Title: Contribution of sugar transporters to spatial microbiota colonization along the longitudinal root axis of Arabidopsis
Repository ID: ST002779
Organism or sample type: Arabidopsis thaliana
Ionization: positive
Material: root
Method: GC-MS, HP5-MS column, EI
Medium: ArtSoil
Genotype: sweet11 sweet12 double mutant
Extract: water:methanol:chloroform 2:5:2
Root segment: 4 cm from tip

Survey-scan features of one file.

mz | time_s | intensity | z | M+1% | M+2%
85.1 | 628 | 2.3e3 | - | - | -
258.1 | 628 | 1.9e3 | - | - | -
74.1 | 628 | 1.5e3 | - | - | -
156.0 | 630 | 1.7e3 | - | - | -
229.1 | 631 | 8.3e3 | 1 | 22 | 12
117.0 | 631 | 7.2e3 | 1 | 14 | -
129.0 | 631 | 3.1e3 | - | - | -
132.0 | 631 | 3.0e3 | - | - | -
146.0 | 631 | 2.0e3 | - | - | -
145.0 | 631 | 1.4e3 | - | - | -
83.0 | 631 | 2.2e3 | - | - | -
185.0 | 631 | 1.8e3 | - | - | -
201.0 | 631 | 1.3e3 | - | - | -
66.9 | 631 | 1.3e3 | - | - | -
218.0 | 632 | 1.5e3 | - | - | -
142.0 | 633 | 3.0e3 | - | - | -
85.1 | 633 | 3.7e3 | - | - | -
71.1 | 633 | 4.0e3 | - | - | -
113.0 | 633 | 1.5e3 | - | - | -
99.0 | 634 | 2.0e3 | - | - | -
115.9 | 634 | 1.3e3 | - | - | -
103.0 | 634 | 2.9e3 | - | - | -
162.9 | 634 | 1.3e3 | - | - | -
115.0 | 634 | 1.7e3 | - | - | -
352.1 | 634 | 2.8e3 | 1 | 23 | -
171.0 | 634 | 1.3e3 | - | - | -
282.0 | 634 | 1.3e3 | - | - | -
224.1 | 635 | 1.1e4 | 1 | 16 | -
283.1 | 635 | 6.2e3 | 1 | 30 | 15
337.1 | 635 | 3.4e3 | 1 | 30 | 12
70.0 | 635 | 2.6e3 | - | - | -
83.0 | 635 | 1.8e3 | - | - | -
195.0 | 635 | 1.6e3 | - | - | -
129.0 | 635 | 7.0e3 | - | - | -
82.0 | 635 | 2.1e3 | - | - | -
157.1 | 635 | 5.2e3 | 1 | 15 | -
111.0 | 635 | 1.9e3 | - | - | -
253.0 | 636 | 1.3e3 | - | - | -
252.0 | 636 | 4.2e3 | - | - | -
209.0 | 636 | 2.5e3 | 1 | 23 | -
141.0 | 636 | 1.3e3 | - | - | -
128.0 | 636 | 3.1e3 | - | - | -
243.1 | 636 | 1.6e3 | - | - | -
146.1 | 637 | 2.8e3 | - | - | -
187.0 | 638 | 2.7e3 | - | - | -
171.0 | 638 | 1.4e3 | - | - | -
160.0 | 638 | 1.6e3 | - | - | -
174.0 | 638 | 1.4e3 | - | - | -
188.0 | 638 | 1.4e3 | - | - | -
350.1 | 638 | 9.7e3 | 1 | 35 | 23
262.0 | 639 | 1.4e3 | - | - | -
142.0 | 640 | 1.9e3 | - | - | -
144.0 | 640 | 1.6e3 | - | - | -
141.0 | 642 | 1.4e3 | - | - | -
255.1 | 643 | 5.5e3 | 1 | 28 | 21
71.0 | 643 | 8.4e3 | - | - | -
72.1 | 643 | 8.3e3 | - | - | -
229.0 | 646 | 1.8e3 | - | - | -
139.0 | 647 | 2.0e3 | - | - | -
133.0 | 647 | 4.0e3 | - | - | -
253.0 | 647 | 4.9e3 | 1 | 24 | -
179.0 | 647 | 4.2e3 | 1 | 19 | 21
243.0 | 647 | 2.2e3 | 1 | 23 | -
225.0 | 647 | 2.0e3 | - | - | -
136.0 | 647 | 1.3e3 | - | - | -
227.0 | 648 | 2.4e3 | 1 | 25 | -
269.0 | 648 | 1.7e3 | 1 | 26 | -
85.0 | 649 | 3.0e3 | - | - | -
206.1 | 649 | 3.9e3 | - | - | -
142.0 | 649 | 4.6e3 | - | - | -
283.1 | 649 | 2.6e3 | 1 | 30 | 13
337.1 | 649 | 2.3e3 | 1 | 26 | 19
100.0 | 650 | 3.1e3 | - | - | -
352.1 | 650 | 2.2e3 | - | - | -
243.0 | 650 | 2.0e3 | - | - | -
131.0 | 652 | 8.8e3 | 1 | 17 | -
503.2 | 654 | 4.6e3 | 1 | 49 | -
283.9 | 654 | 1.2e3 | - | - | -
326.9 | 654 | 6.8e3 | 1 | 33 | 26
415.0 | 654 | 6.3e3 | 1 | 40 | 28
341.0 | 654 | 4.4e3 | 1 | 34 | 26
399.0 | 654 | 2.4e3 | - | - | -
505.1 | 654 | 1.6e3 | 1 | 48 | -
399.9 | 654 | 1.4e3 | - | - | -
271.1 | 654 | 5.0e3 | 1 | 30 | 12
98.0 | 654 | 3.7e3 | - | - | -
200.0 | 654 | 2.2e3 | - | - | -
70.0 | 655 | 2.7e3 | - | - | -
113.1 | 655 | 2.3e3 | - | - | -
71.1 | 655 | 8.9e3 | - | - | -
85.1 | 655 | 7.1e3 | - | - | -
155.1 | 655 | 1.6e3 | - | - | -
99.1 | 655 | 3.4e3 | - | - | -
83.0 | 655 | 1.6e3 | - | - | -
117.0 | 655 | 6.8e3 | - | - | -
72.1 | 655 | 4.2e3 | - | - | -
135.0 | 655 | 2.0e3 | - | - | -
102.0 | 655 | 1.6e3 | - | - | -
60.9 | 655 | 1.4e3 | - | - | -
175.0 | 656 | 1.0e4 | 1 | 16 | 22
307.1 | 656 | 8.8e3 | 1 | 29 | 16
101.0 | 656 | 8.4e3 | - | - | -
217.0 | 656 | 7.6e3 | 1 | 22 | 17
265.1 | 656 | 7.3e3 | 1 | 29 | 19
171.0 | 656 | 6.1e3 | 1 | 17 | 20
263.1 | 656 | 5.7e3 | - | - | -
306.1 | 656 | 4.2e3 | - | - | -
143.0 | 656 | 3.7e3 | - | - | -
319.1 | 656 | 3.3e3 | 1 | 28 | 20
221.0 | 656 | 3.3e3 | - | - | -
192.0 | 656 | 3.2e3 | - | - | -
116.0 | 656 | 2.2e3 | - | - | -
203.0 | 656 | 1.7e3 | - | - | -
193.0 | 656 | 1.6e3 | 1 | 21 | -
119.0 | 656 | 1.3e3 | - | - | -
305.1 | 656 | 2.3e3 | - | - | -
163.0 | 656 | 1.8e3 | - | - | -
264.1 | 656 | 1.8e3 | - | - | -
84.0 | 657 | 2.4e3 | - | - | -
209.0 | 657 | 1.8e3 | - | - | -
129.0 | 658 | 2.1e3 | - | - | -
243.0 | 658 | 2.3e3 | - | - | -
97.1 | 660 | 4.5e3 | - | - | -
123.1 | 660 | 2.5e3 | - | - | -
67.0 | 660 | 1.8e3 | - | - | -
99.1 | 660 | 3.6e3 | - | - | -
109.0 | 660 | 1.7e3 | - | - | -
81.0 | 660 | 1.3e3 | - | - | -
85.0 | 660 | 2.2e3 | - | - | -
86.0 | 661 | 2.6e3 | - | - | -
200.1 | 661 | 1.9e3 | - | - | -
102.0 | 661 | 1.7e3 | - | - | -
274.1 | 661 | 1.4e3 | - | - | -
146.0 | 661 | 2.7e3 | - | - | -
100.0 | 662 | 7.5e3 | - | - | -
101.0 | 662 | 5.4e3 | - | - | -
128.0 | 662 | 5.2e3 | - | - | -
88.0 | 662 | 2.7e3 | - | - | -
72.0 | 662 | 2.7e3 | - | - | -
243.1 | 662 | 9.2e3 | 1 | 23 | 14
103.0 | 662 | 8.3e3 | 1 | 13 | 16
115.0 | 662 | 7.7e3 | - | - | -
161.1 | 662 | 7.7e3 | 1 | 19 | -
145.0 | 662 | 1.9e3 | - | - | -
172.0 | 662 | 1.8e3 | - | - | -
83.0 | 662 | 1.6e3 | - | - | -
201.0 | 662 | 1.6e3 | - | - | -
185.0 | 662 | 1.3e3 | - | - | -
111.0 | 662 | 3.1e3 | - | - | -
129.0 | 662 | 2.5e3 | - | - | -
141.0 | 662 | 2.3e3 | - | - | -
275.0 | 662 | 1.7e3 | 1 | 25 | -
89.0 | 662 | 1.6e3 | - | - | -
60.9 | 662 | 1.4e3 | - | - | -
143.0 | 662 | 1.4e3 | - | - | -
227.1 | 663 | 1.9e3 | - | - | -
221.1 | 664 | 3.3e3 | 1 | 26 | -
341.0 | 664 | 1.7e3 | 1 | 36 | -
89.0 | 666 | 1.8e3 | - | - | -
126.0 | 666 | 4.2e3 | - | - | -
187.0 | 666 | 1.4e3 | - | - | -
113.1 | 667 | 7.7e3 | - | - | -
132.0 | 667 | 7.6e3 | - | - | -
121.1 | 667 | 6.2e3 | 1 | 12 | 25
70.0 | 667 | 5.6e3 | - | - | -
137.0 | 667 | 3.3e3 | - | - | -
115.0 | 667 | 3.3e3 | - | - | -
81.1 | 667 | 2.9e3 | - | - | -
93.0 | 667 | 2.6e3 | - | - | -
199.0 | 667 | 1.5e3 | - | - | -
114.0 | 667 | 1.4e3 | - | - | -
88.0 | 667 | 1.3e3 | - | - | -
96.1 | 667 | 9.8e3 | - | - | -
72.1 | 667 | 8.0e3 | - | - | -
201.1 | 667 | 7.5e3 | 1 | 17 | 8
173.1 | 667 | 6.7e3 | - | - | -
214.1 | 667 | 6.6e3 | - | - | -
95.1 | 667 | 5.9e3 | - | - | -
71.0 | 667 | 4.6e3 | - | - | -
87.0 | 667 | 4.4e3 | - | - | -
61.0 | 667 | 3.3e3 | - | - | -
128.1 | 667 | 3.3e3 | - | - | -
185.1 | 667 | 3.2e3 | - | - | -
172.1 | 667 | 3.1e3 | - | - | -
67.0 | 667 | 3.0e3 | - | - | -
101.0 | 667 | 2.5e3 | - | - | -
171.1 | 667 | 2.4e3 | - | - | -
110.1 | 667 | 2.4e3 | - | - | -
227.1 | 667 | 2.3e3 | - | - | -
105.0 | 667 | 2.1e3 | - | - | -
228.1 | 667 | 2.0e3 | - | - | -
91.0 | 667 | 1.9e3 | - | - | -
138.1 | 667 | 1.5e3 | - | - | -
116.0 | 667 | 5.2e3 | - | - | -
68.1 | 667 | 1.5e3 | - | - | -
208.0 | 667 | 2.9e3 | - | - | -
191.0 | 668 | 7.6e3 | 1 | 18 | 16
174.1 | 669 | 9.0e3 | - | - | -
142.0 | 669 | 3.5e3 | - | - | -
102.0 | 669 | 1.6e3 | - | - | -
175.1 | 669 | 2.4e3 | - | - | -
267.0 | 669 | 2.9e3 | - | - | -
267.9 | 669 | 1.5e3 | - | - | -
349.1 | 670 | 2.5e3 | 1 | 28 | -
369.1 | 670 | 3.1e3 | 1 | 21 | 11
217.0 | 670 | 2.4e3 | - | - | -
221.0 | 670 | 2.8e3 | 1 | 22 | -
205.0 | 670 | 1.4e3 | - | - | -
340.9 | 670 | 1.4e3 | - | - | -
114.0 | 672 | 2.3e3 | - | - | -
306.1 | 672 | 3.1e3 | 1 | 29 | -
128.1 | 674 | 9.3e3 | - | - | -
250.0 | 674 | 1.7e3 | - | - | -
348.1 | 674 | 1.6e3 | - | - | -
223.0 | 674 | 1.4e3 | - | - | -
293.1 | 674 | 2.9e3 | 1 | 29 | 19
208.0 | 674 | 2.3e3 | - | - | -
221.0 | 674 | 2.2e3 | - | - | -
142.0 | 675 | 4.3e3 | - | - | -
163.0 | 675 | 4.1e3 | - | - | -
246.0 | 675 | 1.3e3 | - | - | -
133.0 | 675 | 1.0e4 | - | - | -
149.0 | 675 | 9.6e3 | 1 | 14 | -
306.1 | 675 | 9.1e3 | 1 | 26 | 16
216.1 | 675 | 7.6e3 | - | - | -
334.1 | 675 | 5.2e3 | 1 | 31 | 22
292.1 | 675 | 5.1e3 | - | - | -
189.1 | 675 | 4.9e3 | - | - | -
70.0 | 675 | 3.4e3 | - | - | -
244.0 | 675 | 3.2e3 | - | - | -
172.0 | 675 | 3.2e3 | - | - | -
190.1 | 675 | 3.0e3 | - | - | -
245.0 | 675 | 3.0e3 | - | - | -
349.1 | 675 | 2.6e3 | - | - | -
160.0 | 675 | 2.0e3 | - | - | -
132.0 | 675 | 3.8e3 | - | - | -
115.0 | 675 | 3.2e3 | - | - | -
205.0 | 675 | 2.4e3 | - | - | -
99.0 | 675 | 2.1e3 | - | - | -
98.0 | 675 | 1.6e3 | - | - | -
135.0 | 675 | 1.5e3 | - | - | -
144.0 | 675 | 1.4e3 | - | - | -
72.1 | 676 | 5.5e3 | - | - | -
140.0 | 676 | 5.5e3 | - | - | -
67.0 | 676 | 2.1e3 | - | - | -
141.0 | 676 | 1.8e3 | - | - | -
107.8 | 676 | 1.4e3 | - | - | -
121.5 | 676 | 5.7e3 | - | - | -
154.0 | 676 | 3.7e3 | - | - | -
214.0 | 676 | 3.0e3 | - | - | -
112.0 | 676 | 2.3e3 | - | - | -
228.0 | 676 | 2.1e3 | - | - | -
93.8 | 676 | 1.8e3 | - | - | -
94.0 | 676 | 1.7e3 | - | - | -
93.2 | 676 | 1.6e3 | - | - | -
170.0 | 676 | 1.6e3 | - | - | -
83.0 | 676 | 2.5e3 | - | - | -
113.0 | 676 | 1.8e3 | - | - | -
110.0 | 676 | 1.8e3 | - | - | -
273.0 | 676 | 1.5e3 | - | - | -
238.0 | 676 | 1.4e3 | - | - | -
81.0 | 676 | 1.4e3 | - | - | -
124.0 | 676 | 1.3e3 | - | - | -
61.0 | 677 | 4.5e3 | - | - | -
237.1 | 677 | 3.7e3 | - | - | -
171.0 | 677 | 2.6e3 | - | - | -
97.0 | 677 | 2.3e3 | - | - | -
96.1 | 677 | 6.2e3 | - | - | -
82.1 | 677 | 2.6e3 | - | - | -
240.0 | 677 | 1.6e3 | 1 | 28 | -
283.1 | 677 | 3.2e3 | 1 | 21 | 13
276.1 | 677 | 2.8e3 | 1 | 25 | 13
222.0 | 677 | 1.6e3 | - | - | -
186.0 | 677 | 3.5e3 | - | - | -
224.0 | 677 | 2.0e3 | - | - | -
254.0 | 677 | 1.5e3 | - | - | -
297.1 | 677 | 2.1e3 | 1 | 28 | -
198.0 | 677 | 1.5e3 | - | - | -
144.2 | 679 | 4.0e3 | - | - | -
232.0 | 679 | 4.0e3 | 1 | 24 | 15
116.0 | 679 | 2.1e3 | - | - | -
100.0 | 680 | 9.0e3 | - | - | -
133.0 | 680 | 7.8e3 | - | - | -
217.0 | 680 | 3.2e3 | - | - | -
87.0 | 680 | 2.3e3 | - | - | -
68.1 | 680 | 2.0e3 | - | - | -
219.0 | 680 | 1.9e3 | - | - | -
88.0 | 680 | 1.3e3 | - | - | -
143.0 | 680 | 9.9e3 | - | - | -
172.1 | 680 | 7.9e3 | - | - | -
130.0 | 680 | 7.4e3 | - | - | -
146.1 | 680 | 4.9e3 | - | - | -
214.1 | 680 | 2.8e3 | - | - | -
114.0 | 680 | 2.6e3 | - | - | -
221.0 | 680 | 2.3e3 | - | - | -
102.1 | 680 | 2.1e3 | - | - | -
101.0 | 680 | 2.0e3 | - | - | -
128.0 | 680 | 1.9e3 | - | - | -
218.0 | 680 | 1.5e3 | - | - | -
142.0 | 680 | 7.7e3 | - | - | -
144.8 | 680 | 3.2e3 | - | - | -
129.0 | 680 | 2.9e3 | - | - | -
71.1 | 681 | 4.6e3 | - | - | -
85.1 | 681 | 3.9e3 | - | - | -
299.0 | 681 | 2.6e3 | 1 | 22 | 14
381.1 | 683 | 1.4e3 | 1 | 28 | -
89.0 | 683 | 1.4e3 | - | - | -
129.0 | 683 | 4.0e3 | - | - | -
144.0 | 683 | 3.7e3 | - | - | -
87.0 | 683 | 3.3e3 | - | - | -
61.0 | 683 | 2.4e3 | - | - | -
110.0 | 683 | 2.3e3 | - | - | -
145.0 | 683 | 2.1e3 | - | - | -
185.0 | 683 | 1.9e3 | - | - | -
137.0 | 683 | 1.9e3 | - | - | -
123.0 | 683 | 1.3e3 | - | - | -
211.0 | 683 | 1.3e3 | - | - | -
216.1 | 683 | 9.1e3 | - | - | -
109.1 | 683 | 9.0e3 | - | - | -
132.0 | 683 | 8.0e3 | - | - | -
215.1 | 683 | 6.0e3 | - | - | -
72.0 | 683 | 4.5e3 | - | - | -
201.1 | 683 | 4.5e3 | 1 | 25 | -
96.1 | 683 | 4.2e3 | - | - | -
116.0 | 683 | 3.9e3 | - | - | -
95.0 | 683 | 3.8e3 | - | - | -
84.0 | 683 | 3.1e3 | - | - | -
121.0 | 683 | 2.2e3 | 1 | 16 | -
125.1 | 683 | 1.6e3 | - | - | -
146.0 | 683 | 1.3e3 | - | - | -
217.1 | 684 | 5.1e3 | 1 | 26 | -
257.1 | 684 | 2.8e3 | - | - | -
228.1 | 684 | 1.9e3 | - | - | -
100.0 | 684 | 3.4e3 | - | - | -
329.0 | 684 | 1.5e3 | - | - | -
171.1 | 684 | 6.2e3 | - | - | -
199.0 | 684 | 2.2e3 | - | - | -
172.1 | 684 | 2.0e3 | - | - | -
206.0 | 685 | 1.5e3 | - | - | -
66.0 | 686 | 5.0e3 | - | - | -
105.0 | 687 | 1.4e3 | - | - | -
107.0 | 687 | 2.9e3 | - | - | -
247.1 | 687 | 2.3e3 | 1 | 28 | 28
175.1 | 687 | 1.7e3 | - | - | -
221.1 | 688 | 4.0e3 | 1 | 26 | 12
205.0 | 688 | 1.7e3 | - | - | -
91.0 | 688 | 2.2e3 | - | - | -
106.0 | 688 | 1.5e3 | - | - | -
179.0 | 688 | 1.3e3 | - | - | -
243.1 | 688 | 3.2e3 | - | - | -
81.0 | 688 | 1.4e3 | - | - | -
120.0 | 689 | 4.0e3 | - | - | -
146.1 | 689 | 2.9e3 | - | - | -
211.0 | 691 | 2.0e3 | - | - | -
327.1 | 691 | 1.9e3 | - | - | -
342.1 | 691 | 1.0e4 | 1 | 35 | 18
447.1 | 692 | 2.4e3 | - | - | -
85.0 | 692 | 2.0e3 | - | - | -
292.1 | 692 | 4.3e3 | 1 | 31 | 22
205.1 | 692 | 2.4e3 | - | - | -
220.0 | 692 | 2.3e3 | - | - | -
129.0 | 692 | 2.0e3 | - | - | -
221.0 | 692 | 1.3e3 | - | - | -
84.0 | 692 | 2.2e3 | - | - | -
317.1 | 692 | 1.7e3 | 1 | 33 | -
96.0 | 692 | 1.6e3 | - | - | -
83.1 | 693 | 4.8e3 | - | - | -
231.1 | 693 | 2.5e3 | - | - | -
217.0 | 693 | 2.5e3 | - | - | -
201.0 | 693 | 2.0e3 | 1 | 18 | -
142.9 | 693 | 1.4e3 | - | - | -
191.0 | 693 | 4.1e3 | - | - | -
232.0 | 694 | 2.4e3 | - | - | -
242.0 | 694 | 1.3e3 | - | - | -
218.1 | 696 | 9.2e3 | - | - | -
220.1 | 696 | 9.2e3 | - | - | -
243.1 | 696 | 3.3e3 | - | - | -
341.0 | 697 | 5.0e3 | - | - | -
281.0 | 697 | 3.3e3 | - | - | -
266.9 | 697 | 2.8e3 | - | - | -
324.9 | 697 | 2.1e3 | 1 | 35 | -
357.0 | 697 | 1.4e3 | - | - | -
295.1 | 698 | 7.4e3 | 1 | 30 | 25
355.0 | 698 | 4.5e3 | 1 | 40 | -
342.0 | 698 | 2.4e3 | - | - | -
342.9 | 698 | 1.5e3 | 1 | 32 | -
282.0 | 698 | 1.3e3 | - | - | -
219.1 | 698 | 5.4e3 | - | - | -
117.0 | 698 | 3.9e3 | - | - | -
129.0 | 698 | 1.8e3 | - | - | -
96.0 | 698 | 1.8e3 | - | - | -
143.0 | 699 | 1.6e3 | - | - | -
83.1 | 699 | 3.7e3 | - | - | -
215.1 | 699 | 2.3e3 | - | - | -
125.1 | 699 | 1.4e3 | - | - | -
159.0 | 700 | 2.2e3 | - | - | -
199.0 | 700 | 1.3e3 | - | - | -
244.0 | 701 | 1.4e3 | - | - | -
217.1 | 701 | 9.2e3 | 1 | 25 | -
243.0 | 701 | 1.3e3 | - | - | -
